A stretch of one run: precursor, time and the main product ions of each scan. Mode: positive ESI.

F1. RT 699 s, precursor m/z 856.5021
m/z | INTENSITY
788.517 | 999
283.019 | 872
789.520 | 444
286.989 | 126
577.508 | 124
788.421 | 110
284.022 | 109
790.523 | 98
788.361 | 90
577.473 | 73
439.217 | 61
286.960 | 56
603.468 | 49
788.282 | 49
437.209 | 45
158.963 | 42
167.963 | 41
226.945 | 40
282.905 | 39
542.447 | 39
586.527 | 38
264.971 | 38

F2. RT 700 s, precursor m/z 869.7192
m/z | INTENSITY
869.716 | 999
613.479 | 190
319.222 | 131
573.477 | 82
614.478 | 60
320.227 | 49
802.526 | 46
551.503 | 41
301.205 | 32
323.218 | 30
146.971 | 27
867.708 | 27
743.463 | 27
239.228 | 26
617.479 | 22
615.478 | 21
803.522 | 21
619.451 | 21
552.508 | 20
744.470 | 20
620.480 | 19
574.503 | 19

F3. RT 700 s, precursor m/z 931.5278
m/z | INTENSITY
286.989 | 999
931.527 | 373
304.993 | 91
287.991 | 74
929.775 | 49
349.198 | 36
509.388 | 35
328.017 | 34
928.744 | 33
268.976 | 31
286.892 | 31
233.141 | 30
465.221 | 30
593.267 | 29
647.235 | 29
253.164 | 28
725.564 | 27
254.167 | 26
288.990 | 25
381.263 | 24
485.192 | 24
864.713 | 23

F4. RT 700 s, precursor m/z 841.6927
m/z | INTENSITY
841.682 | 999
291.190 | 532
226.951 | 423
585.440 | 231
293.204 | 191
362.928 | 171
587.461 | 165
586.452 | 156
551.491 | 137
585.339 | 128
586.419 | 123
331.218 | 81
839.681 | 77
839.541 | 75
226.899 | 75
573.488 | 75
547.443 | 73
784.471 | 71
463.234 | 69
588.468 | 69
301.147 | 58
227.947 | 58

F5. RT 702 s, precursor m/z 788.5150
m/z | INTENSITY
788.515 | 999
184.072 | 873
167.981 | 226
439.222 | 185
504.229 | 164
226.947 | 157
329.242 | 154
185.986 | 138
745.479 | 135
443.235 | 125
124.935 | 94
325.202 | 78
185.087 | 76
440.222 | 73
195.005 | 71
508.289 | 67
146.981 | 63
326.203 | 56
444.259 | 51
509.260 | 51
142.952 | 50
144.064 | 47

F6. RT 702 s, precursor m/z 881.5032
m/z | INTENSITY
286.990 | 999
283.019 | 587
270.981 | 136
268.980 | 132
815.463 | 124
304.990 | 119
328.014 | 89
335.219 | 89
817.523 | 80
461.203 | 77
603.524 | 72
146.983 | 69
627.447 | 67
747.505 | 65
226.946 | 64
286.925 | 64
817.391 | 61
878.709 | 59
625.274 | 59
511.370 | 58
627.531 | 58
879.661 | 57

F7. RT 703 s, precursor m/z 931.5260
m/z | INTENSITY
286.988 | 999
931.533 | 372
305.000 | 145
287.993 | 72
233.151 | 62
268.980 | 50
253.153 | 48
929.758 | 46
593.267 | 45
509.393 | 42
465.210 | 36
306.004 | 30
726.552 | 30
647.259 | 27
666.459 | 27
725.531 | 26
146.976 | 25
234.148 | 25
209.128 | 24
928.777 | 23
485.202 | 23
349.217 | 22

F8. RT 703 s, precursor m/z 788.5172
m/z | INTENSITY
788.517 | 999
184.074 | 472
185.990 | 193
167.982 | 167
439.220 | 115
504.239 | 81
443.241 | 60
786.504 | 51
164.004 | 50
124.941 | 47
508.275 | 46
440.225 | 44
603.484 | 44
727.364 | 43
465.240 | 41
649.484 | 40
244.978 | 40
727.473 | 40
109.097 | 39
185.083 | 38
226.956 | 38
666.479 | 37

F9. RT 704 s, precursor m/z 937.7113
m/z | INTENSITY
870.718 | 999
869.723 | 946
802.528 | 204
286.987 | 189
871.733 | 184
226.958 | 180
613.481 | 160
619.477 | 142
743.446 | 124
937.723 | 94
934.741 | 92
573.488 | 88
933.727 | 88
319.214 | 84
869.533 | 79
934.529 | 79
304.994 | 76
158.973 | 66
482.266 | 62
871.647 | 61
870.450 | 60
146.979 | 59

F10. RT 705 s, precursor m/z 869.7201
m/z | INTENSITY
869.718 | 999
613.475 | 211
319.224 | 179
614.477 | 83
573.484 | 57
551.500 | 51
320.229 | 43
301.213 | 30
802.528 | 28
574.481 | 24
615.491 | 23
552.508 | 19
803.538 | 18
239.240 | 17
146.979 | 17
867.699 | 16
95.085 | 15
313.267 | 14
619.468 | 14
302.223 | 14
613.334 | 14
319.145 | 14

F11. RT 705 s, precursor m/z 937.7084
m/z | INTENSITY
869.719 | 999
870.714 | 729
871.744 | 185
869.598 | 141
286.992 | 139
613.478 | 138
802.517 | 104
619.469 | 90
226.946 | 86
743.426 | 82
803.536 | 81
288.987 | 77
744.470 | 74
573.512 | 67
287.904 | 66
319.225 | 62
934.734 | 61
313.269 | 55
614.471 | 52
743.472 | 51
871.625 | 51
287.998 | 50

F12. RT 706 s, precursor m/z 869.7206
m/z | INTENSITY
869.719 | 999
613.477 | 198
319.222 | 168
614.476 | 78
573.482 | 64
551.504 | 61
301.209 | 39
320.227 | 37
619.469 | 28
615.483 | 26
552.507 | 20
802.548 | 19
803.552 | 17
743.461 | 17
802.495 | 15
239.228 | 14
617.476 | 14
867.679 | 13
313.264 | 13
574.481 | 12
573.409 | 12
146.983 | 11

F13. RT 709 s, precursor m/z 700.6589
m/z | INTENSITY
184.076 | 999
700.656 | 689
226.952 | 408
158.967 | 118
294.939 | 84
317.208 | 70
362.894 | 65
227.956 | 54
515.477 | 52
185.071 | 47

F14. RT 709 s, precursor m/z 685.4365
m/z | INTENSITY
685.436 | 999
319.222 | 740
317.204 | 307
320.227 | 141
184.066 | 87
359.014 | 82
121.102 | 81
413.277 | 60
184.010 | 59
683.351 | 59
379.063 | 56
318.194 | 55

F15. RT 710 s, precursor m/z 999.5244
m/z | INTENSITY
286.990 | 999
931.539 | 623
932.531 | 362
308.974 | 162
226.955 | 161
287.982 | 147
286.929 | 140
931.414 | 140
326.988 | 139
933.525 | 114
667.487 | 71
146.976 | 70
794.502 | 68
729.254 | 65
542.480 | 60
486.215 | 59
485.202 | 57
726.543 | 56
287.955 | 56
934.539 | 53
725.558 | 52
164.919 | 51

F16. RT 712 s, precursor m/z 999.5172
m/z | INTENSITY
286.989 | 999
931.536 | 506
932.531 | 443
326.979 | 169
932.447 | 163
308.972 | 133
933.549 | 129
305.004 | 114
931.353 | 110
666.485 | 102
226.959 | 82
593.259 | 61
725.520 | 57
794.542 | 50
109.105 | 47
869.725 | 46
795.562 | 43
305.996 | 42
930.582 | 40
287.984 | 39
253.159 | 39
604.473 | 38

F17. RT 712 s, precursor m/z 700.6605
m/z | INTENSITY
184.072 | 999
700.662 | 966
226.949 | 839
158.970 | 106
430.899 | 105
317.207 | 74
159.019 | 70
318.208 | 67
185.065 | 55
289.906 | 52
134.996 | 51

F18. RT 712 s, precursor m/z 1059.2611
m/z | INTENSITY
1059.266 | 999
788.524 | 476
239.094 | 413
299.062 | 307
355.067 | 265
789.537 | 217
356.059 | 214
357.064 | 212
359.028 | 188
240.094 | 181
373.093 | 179
300.067 | 166
239.066 | 128
416.029 | 122
355.017 | 110
361.022 | 103
149.044 | 98
369.120 | 97
226.953 | 89
225.038 | 82
227.023 | 81
790.550 | 79

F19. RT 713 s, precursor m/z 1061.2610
m/z | INTENSITY
1059.254 | 999
1061.261 | 980
788.524 | 276
299.064 | 125
355.067 | 110
789.528 | 103
167.056 | 94
240.093 | 94
504.109 | 57
226.952 | 56
361.020 | 54
239.092 | 52
1059.072 | 52
301.059 | 50
357.062 | 50
356.073 | 49
358.079 | 49
360.028 | 49
725.563 | 47
375.087 | 46
300.065 | 46
417.010 | 46

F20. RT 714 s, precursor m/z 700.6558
m/z | INTENSITY
184.073 | 999
700.654 | 751
226.952 | 748
158.964 | 226
362.929 | 137
317.205 | 86
147.119 | 81
270.978 | 56
515.458 | 55
516.320 | 54

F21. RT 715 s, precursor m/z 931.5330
m/z | INTENSITY
286.990 | 999
931.532 | 293
305.001 | 129
287.994 | 77
288.990 | 40
233.156 | 36
666.476 | 36
328.020 | 24
286.910 | 24
485.196 | 23
725.533 | 23
306.010 | 23
794.556 | 22
593.264 | 22
226.944 | 21
929.782 | 20
465.229 | 20

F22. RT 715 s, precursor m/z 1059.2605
m/z | INTENSITY
1059.257 | 999
299.059 | 343
355.068 | 343
239.095 | 301
788.522 | 300
300.056 | 195
789.521 | 170
356.066 | 155
429.068 | 155
241.097 | 141
225.042 | 135
359.025 | 135
167.057 | 109
429.094 | 105
240.091 | 100
357.072 | 100
856.488 | 95
415.035 | 94
360.035 | 92
357.049 | 91
790.538 | 80
241.076 | 72

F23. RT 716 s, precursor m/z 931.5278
m/z | INTENSITY
286.988 | 999
931.525 | 324
304.998 | 106
287.998 | 54
725.574 | 37
542.476 | 36
253.158 | 29
929.762 | 26
226.951 | 24
268.981 | 23
726.547 | 22
233.148 | 22
593.255 | 22
265.008 | 20

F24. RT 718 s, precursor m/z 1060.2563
m/z | INTENSITY
1060.260 | 999
788.509 | 318
299.064 | 306
355.065 | 231
789.515 | 169
239.094 | 151
241.092 | 125
359.031 | 114
301.060 | 101
300.065 | 96
357.070 | 93
240.098 | 85
358.064 | 83
356.080 | 74
226.953 | 69
356.051 | 68
788.342 | 61
226.035 | 60
360.026 | 60
789.474 | 59
225.035 | 57
361.019 | 54

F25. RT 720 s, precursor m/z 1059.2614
m/z | INTENSITY
1059.265 | 999
355.067 | 400
239.097 | 363
788.527 | 244
356.073 | 199
167.060 | 171
225.045 | 169
299.063 | 166
360.028 | 165
357.068 | 152
789.526 | 125
359.027 | 113
241.094 | 106
149.048 | 104
369.126 | 101
301.054 | 99
431.086 | 87
429.074 | 83
240.077 | 79
240.097 | 78
416.036 | 78
300.069 | 65

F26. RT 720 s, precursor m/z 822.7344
m/z | INTENSITY
822.739 | 999
542.496 | 271
146.988 | 196
819.506 | 102
542.451 | 93
756.558 | 84
543.480 | 78
462.219 | 66
463.208 | 65
818.491 | 65
158.964 | 60
167.980 | 51
457.252 | 50
690.646 | 49
502.508 | 48
820.613 | 47
184.084 | 45
545.455 | 45
818.714 | 45
184.062 | 44
570.508 | 43
697.482 | 43

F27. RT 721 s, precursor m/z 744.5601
m/z | INTENSITY
603.531 | 999
604.534 | 366
184.071 | 350
375.249 | 275
270.962 | 209
146.977 | 112
336.925 | 94
263.243 | 94
605.523 | 82
155.017 | 72
263.219 | 70
267.267 | 67
271.974 | 63
96.087 | 61
593.258 | 59
137.137 | 55
135.007 | 54
226.950 | 52
307.097 | 51
376.212 | 51
107.076 | 50
603.405 | 50

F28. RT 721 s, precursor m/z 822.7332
m/z | INTENSITY
822.729 | 999
542.488 | 203
819.501 | 117
463.209 | 88
543.498 | 78
464.215 | 74
756.567 | 67
699.492 | 65
146.982 | 59
226.954 | 57
820.504 | 52
158.960 | 51
793.232 | 51
757.543 | 50
135.004 | 49
303.232 | 49
461.202 | 49
295.242 | 47
551.504 | 47
416.319 | 44
483.250 | 44
271.254 | 44

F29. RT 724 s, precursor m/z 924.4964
m/z | INTENSITY
788.519 | 999
789.509 | 386
286.988 | 210
790.497 | 129
855.496 | 103
907.723 | 102
922.629 | 100
921.713 | 97
906.770 | 95
857.511 | 89
907.786 | 86
856.506 | 74
922.703 | 73
347.206 | 72
666.467 | 70
167.974 | 68
922.757 | 64
788.275 | 63
226.947 | 61
786.572 | 60
184.099 | 58
308.941 | 58

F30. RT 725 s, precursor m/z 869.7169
m/z | INTENSITY
869.716 | 999
867.699 | 584
613.477 | 224
611.467 | 184
317.207 | 177
319.217 | 169
613.428 | 91
226.953 | 82
619.467 | 77
802.552 | 77
614.478 | 66
744.463 | 60
551.497 | 59
612.445 | 58
573.484 | 50
318.195 | 50
574.491 | 45
317.166 | 45
146.984 | 37
239.237 | 33
803.544 | 32
620.468 | 32

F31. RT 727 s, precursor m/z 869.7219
m/z | INTENSITY
867.706 | 999
869.720 | 968
317.209 | 363
611.467 | 292
613.481 | 206
319.231 | 111
612.474 | 103
802.541 | 85
619.469 | 84
551.507 | 81
614.484 | 77
573.487 | 74
867.535 | 69
318.208 | 67
319.186 | 62
320.222 | 58
614.437 | 40
283.013 | 40
179.144 | 37
620.470 | 36
803.511 | 34
146.979 | 33

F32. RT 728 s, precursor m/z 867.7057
m/z | INTENSITY
867.706 | 999
317.210 | 293
611.466 | 253
612.469 | 106
613.479 | 88
319.221 | 74
593.260 | 71
573.490 | 54
551.499 | 41
318.215 | 39
589.473 | 34
552.510 | 30
614.473 | 27
277.216 | 25
619.476 | 24
603.539 | 24
743.458 | 23
594.282 | 23
320.232 | 22
802.531 | 22
865.671 | 20
146.977 | 20

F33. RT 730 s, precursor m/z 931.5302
m/z | INTENSITY
286.989 | 999
931.528 | 441
305.000 | 104
287.992 | 37
286.918 | 34
485.198 | 30
268.974 | 29
593.270 | 21

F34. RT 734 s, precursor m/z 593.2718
m/z | INTENSITY
593.270 | 999
142.941 | 102
226.956 | 73
216.923 | 52
158.968 | 47
226.929 | 27
252.881 | 26
591.246 | 25
352.868 | 24
180.896 | 22
473.313 | 20
228.993 | 20
160.954 | 20
352.912 | 20
335.711 | 19
463.214 | 18

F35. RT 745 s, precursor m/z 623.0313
m/z | INTENSITY
540.007 | 999
623.029 | 887
477.989 | 446
558.018 | 373
455.983 | 217
393.971 | 178
475.988 | 176
413.972 | 149
415.970 | 143
331.956 | 141
541.000 | 133
351.958 | 130
457.990 | 112
539.935 | 106
395.970 | 88
289.940 | 87
557.961 | 82
269.933 | 69
329.952 | 68
267.945 | 63
559.013 | 57
290.930 | 47

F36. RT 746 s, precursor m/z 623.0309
m/z | INTENSITY
540.005 | 999
623.036 | 793
477.988 | 389
558.012 | 296
475.988 | 260
413.978 | 183
455.995 | 171
331.951 | 154
415.962 | 134
393.963 | 123
351.957 | 114
289.945 | 109
455.963 | 107
541.013 | 102
457.980 | 82
247.934 | 79
558.997 | 74
478.972 | 73
353.961 | 60
373.977 | 56
291.940 | 54
329.973 | 51

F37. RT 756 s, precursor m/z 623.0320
m/z | INTENSITY
623.031 | 999
540.008 | 964
477.986 | 501
558.018 | 374
393.971 | 299
455.984 | 274
475.994 | 263
413.978 | 189
415.973 | 180
331.953 | 150
351.959 | 101
541.005 | 82
352.945 | 76
457.985 | 74
290.928 | 72
478.986 | 66
395.969 | 61
289.946 | 61
559.028 | 61
353.947 | 59
287.944 | 59
311.948 | 56

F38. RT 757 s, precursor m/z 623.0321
m/z | INTENSITY
540.006 | 999
623.032 | 908
477.989 | 387
558.016 | 363
475.994 | 294
393.970 | 270
415.973 | 207
455.986 | 204
413.978 | 173
331.954 | 134
541.007 | 114
351.962 | 98
289.943 | 96
478.987 | 95
291.940 | 82
457.984 | 76
352.947 | 73
353.956 | 61
333.949 | 59
287.945 | 55
309.953 | 54
373.968 | 52

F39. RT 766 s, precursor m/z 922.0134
m/z | INTENSITY
922.008 | 999
302.142 | 110
299.126 | 60
301.139 | 58
644.000 | 54

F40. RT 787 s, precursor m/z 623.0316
m/z | INTENSITY
540.006 | 999
623.032 | 895
477.987 | 422
558.016 | 358
393.972 | 282
475.991 | 221
415.973 | 192
455.982 | 177
413.973 | 176
331.951 | 152
541.008 | 126
351.958 | 106
457.983 | 69
289.943 | 65
353.949 | 63
539.894 | 59
559.020 | 57
478.993 | 56
478.973 | 55
287.949 | 54
395.964 | 52
352.939 | 50

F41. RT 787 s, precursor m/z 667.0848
m/z | INTENSITY
622.026 | 999
623.034 | 282
540.008 | 104
624.028 | 60
622.967 | 59
451.722 | 49

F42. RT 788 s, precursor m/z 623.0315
m/z | INTENSITY
540.007 | 999
623.031 | 910
477.988 | 430
558.021 | 337
393.970 | 256
475.993 | 248
455.989 | 214
413.976 | 140
415.971 | 134
541.013 | 130
331.955 | 109
351.962 | 90
457.978 | 74
289.942 | 69
373.963 | 61
395.963 | 57
478.991 | 56
353.954 | 53
269.936 | 51
287.945 | 50
290.926 | 49
125.992 | 47

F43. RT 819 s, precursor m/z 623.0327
m/z | INTENSITY
540.006 | 999
623.034 | 992
477.988 | 406
558.019 | 400
393.970 | 242
475.995 | 236
455.987 | 217
415.973 | 178
413.978 | 153
541.010 | 141
331.952 | 137
351.957 | 107
289.942 | 63
457.986 | 63
559.020 | 57
353.951 | 54
478.986 | 50
269.939 | 49
287.948 | 46
391.981 | 44
416.953 | 43
329.952 | 43

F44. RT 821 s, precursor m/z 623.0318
m/z | INTENSITY
540.006 | 999
623.033 | 897
477.988 | 431
558.018 | 314
455.988 | 240
393.969 | 227
475.995 | 213
415.972 | 154
413.976 | 134
331.953 | 123
351.962 | 112
541.010 | 99
457.985 | 78
289.942 | 70
395.969 | 60
204.975 | 55
329.956 | 52
353.954 | 51
559.019 | 49
290.930 | 46
247.934 | 45
478.990 | 44

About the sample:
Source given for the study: animalia
Mass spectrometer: maXis
Preparation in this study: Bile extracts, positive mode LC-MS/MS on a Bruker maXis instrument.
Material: bile
Method: positive mode LC-MS/MS, maXis
Title: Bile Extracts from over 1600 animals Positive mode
